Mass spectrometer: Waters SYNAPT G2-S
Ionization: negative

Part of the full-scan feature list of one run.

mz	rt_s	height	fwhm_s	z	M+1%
353.124	445	4.3e2	14	-	-
189.038	445	3.2e2	10	-	-
343.073	445	2.7e2	7	-	-
373.167	445	1.4e2	15	-	-
395.206	445	1.2e2	12	-	-
379.013	446	1.6e3	10	1	23
284.033	446	2.0e2	11	-	-
400.997	446	1.4e2	10	-	-
158.081	446	1.1e2	21	-	-
299.056	447	8.3e2	12	-	-
500.228	447	7.8e2	16	-	-
207.069	447	5.6e2	10	-	-
956.448	447	4.9e2	12	-	-
481.174	447	4.2e2	9	-	-
146.961	447	3.5e2	8	-	-
535.052	447	2.4e2	20	-	-
269.046	448	5.8e2	10	-	-
290.143	448	4.0e2	12	-	-
349.037	448	2.9e2	7	-	-
357.142	449	4.5e2	7	-	-
953.445	449	3.9e2	8	-	-
319.116	449	3.8e2	8	-	-
486.092	449	3.4e2	10	-	-
527.033	449	1.8e2	22	-	-
471.082	450	2.6e2	14	-	-
525.247	450	2.4e2	7	-	-
548.021	450	2.3e2	5	-	-
358.136	450	1.6e2	11	-	-
438.958	450	1.6e2	12	-	-
350.163	450	1.3e2	8	-	-
365.033	452	1.1e3	10	-	-
363.182	452	6.4e2	6	-	-
183.102	452	5.5e2	7	-	-
285.076	452	4.2e2	6	-	-
313.061	452	2.6e2	48	-	-
296.618	452	2.2e2	34	-	-
184.099	452	1.9e2	11	-	-
144.045	452	1.9e2	15	-	-
199.996	453	8.5e2	41	-	-
349.165	453	7.8e2	16	-	-
313.112	453	4.1e2	6	-	-
313.238	453	3.1e2	7	-	-
499.722	453	2.2e2	10	-	-
439.158	453	1.3e2	13	-	-
624.322	453	1.1e2	8	-	-
351.183	454	5.7e2	7	-	-
270.050	455	1.4e2	14	-	-
366.037	455	1.4e2	5	-	-
299.187	456	1.8e2	5	-	-
330.135	457	3.0e2	5	-	-
350.171	457	1.9e2	14	-	-
173.998	457	1.9e2	7	-	-
527.041	457	1.8e2	15	-	-
280.973	457	1.5e2	15	-	-
309.101	458	1.5e3	10	1	14
106.041	458	9.6e1	10	-	-
293.180	459	1.6e2	15	-	-
497.080	459	1.3e2	12	-	-
499.177	460	2.0e2	15	-	-
172.097	460	1.6e2	13	-	-
253.054	460	1.1e2	14	-	-
322.047	461	2.3e2	8	-	-
977.434	461	1.2e2	10	-	-
351.053	463	4.2e2	12	-	-
547.020	463	4.1e2	16	-	-
275.096	463	2.6e2	18	-	-
351.056	464	2.5e2	12	-	-
347.172	465	1.9e2	6	-	-
422.983	465	1.8e2	15	-	-
338.035	465	1.0e2	14	-	-
293.141	466	3.6e2	9	-	-
301.159	466	3.5e2	7	-	-
349.000	466	2.9e2	14	-	-
194.082	467	1.1e3	3	-	-
793.401	467	8.9e2	5	1	45
515.079	467	1.4e2	23	-	-
353.235	467	1.4e2	6	-	-
313.239	468	6.4e2	4	-	-
791.388	468	6.2e2	22	1	77
346.171	468	5.3e2	8	-	-
527.034	468	2.4e2	3	-	-
202.051	468	1.9e2	8	-	-
255.102	468	1.8e2	5	-	-
253.106	468	1.2e2	7	-	-
158.082	468	1.1e2	13	-	-
117.929	468	8.4e1	6	-	-
283.061	469	7.1e2	8	1	20
499.219	469	4.2e2	10	-	-
253.016	469	2.9e2	4	-	-
253.050	469	1.5e2	17	-	-
103.014	469	1.0e2	17	-	-
236.096	470	3.7e2	13	-	-
268.037	470	2.4e2	4	-	-
403.048	470	2.0e2	7	-	-
311.223	471	3.8e2	14	-	-
200.987	471	3.2e2	15	-	-
296.095	471	1.5e2	12	-	-
398.126	471	1.4e2	11	-	-
270.048	471	1.3e2	8	-	-
258.992	472	5.3e2	28	-	-
793.411	472	3.3e2	13	-	-
351.019	472	2.5e2	10	-	-
514.074	472	2.4e2	21	-	-
363.181	472	2.1e2	7	-	-
499.716	472	1.9e2	12	-	-
271.062	472	1.4e2	10	-	-
471.086	474	2.1e2	17	-	-
371.158	474	1.9e2	10	-	-
548.026	474	1.1e2	10	-	-
259.064	475	3.6e2	9	-	-
303.128	475	2.5e2	6	-	-
333.137	475	1.2e2	10	-	-
188.987	475	9.9e1	8	-	-
305.142	476	3.4e2	6	-	-
526.038	476	2.8e2	13	-	-
165.979	476	2.6e2	11	-	-
153.019	476	1.9e2	38	-	-
120.056	476	1.4e2	9	-	-
547.022	477	2.9e2	11	-	-
279.125	477	1.9e2	23	-	-
191.019	477	1.2e2	9	-	-
209.030	477	9.1e1	10	-	-
269.211	478	4.5e2	4	-	-
792.393	478	2.4e2	19	-	-
371.126	478	1.6e2	17	-	-
124.051	478	1.5e2	16	-	-
335.186	479	5.4e2	4	-	-
342.138	479	3.0e2	11	-	-
954.445	479	2.9e2	18	-	-
541.029	479	2.4e2	10	-	-
311.170	479	2.0e2	20	-	-
280.973	479	1.7e2	11	-	-
184.097	479	1.6e2	17	-	-
171.957	479	1.5e2	15	-	-
401.001	479	1.2e2	25	-	-
807.385	479	9.1e1	8	-	-
486.092	480	3.0e2	10	2	36
200.499	480	2.3e2	6	-	-
813.372	480	1.1e2	13	-	-
631.386	481	9.7e2	4	-	-
955.465	481	2.7e2	17	-	-
275.059	481	2.6e2	9	-	-
251.128	481	2.5e2	5	-	-
377.197	481	1.8e2	12	-	-
313.238	482	1.1e3	5	-	-
477.171	482	3.8e2	10	-	-
237.113	482	3.2e2	16	-	-
160.041	482	1.5e2	10	-	-
265.148	483	5.7e2	13	-	-
703.285	483	1.6e2	15	1	64
499.721	485	1.7e2	9	-	-
117.928	485	1.4e2	8	-	-
367.216	485	1.1e2	10	-	-
147.067	485	1.0e2	22	-	-
293.212	486	4.7e2	4	-	-
343.249	486	3.1e2	7	-	-
456.335	486	2.9e2	5	-	-
293.176	486	2.2e2	12	-	-
333.170	486	2.1e2	12	-	-
499.171	486	2.1e2	20	-	-
209.085	487	3.4e2	13	-	-
541.031	487	1.7e2	27	-	-
327.123	487	7.8e1	10	-	-
168.003	488	1.4e2	29	-	-
289.974	488	7.8e1	12	-	-
953.438	489	3.8e2	15	-	-
602.191	489	2.0e2	40	-	-
135.971	489	1.3e2	14	-	-
315.253	490	1.4e3	4	-	-
171.957	490	1.4e2	7	-	-
328.158	490	1.2e2	4	-	-
702.281	491	5.0e2	11	-	-
333.173	491	1.6e2	11	-	-
374.166	491	1.6e2	18	-	-
120.056	491	1.6e2	13	-	-
271.229	493	3.9e2	7	-	-
333.004	493	3.2e2	13	-	-
794.403	493	2.9e2	24	-	-
225.077	493	2.0e2	11	-	-
363.181	494	3.7e2	17	-	-
792.383	494	1.9e2	11	-	-
393.193	494	1.5e2	11	-	-
307.156	496	3.4e2	7	-	-
450.168	496	2.4e2	7	-	-
412.141	497	1.3e3	11	1	25
486.088	497	1.7e2	11	-	-
444.078	498	4.0e2	12	-	-
200.987	498	2.8e2	9	-	-
218.998	498	2.3e2	7	-	-
249.112	498	1.7e2	11	-	-
341.004	498	1.6e2	10	-	-
953.444	499	3.5e2	8	-	-
239.067	499	3.3e2	3	-	-
547.016	499	3.0e2	10	-	-
313.241	499	1.6e2	13	-	-
337.037	499	1.4e2	14	-	-
112.985	500	3.7e2	5	-	-
446.078	500	3.4e2	11	-	-
309.173	500	2.2e2	11	-	-
228.978	500	1.1e2	9	-	-
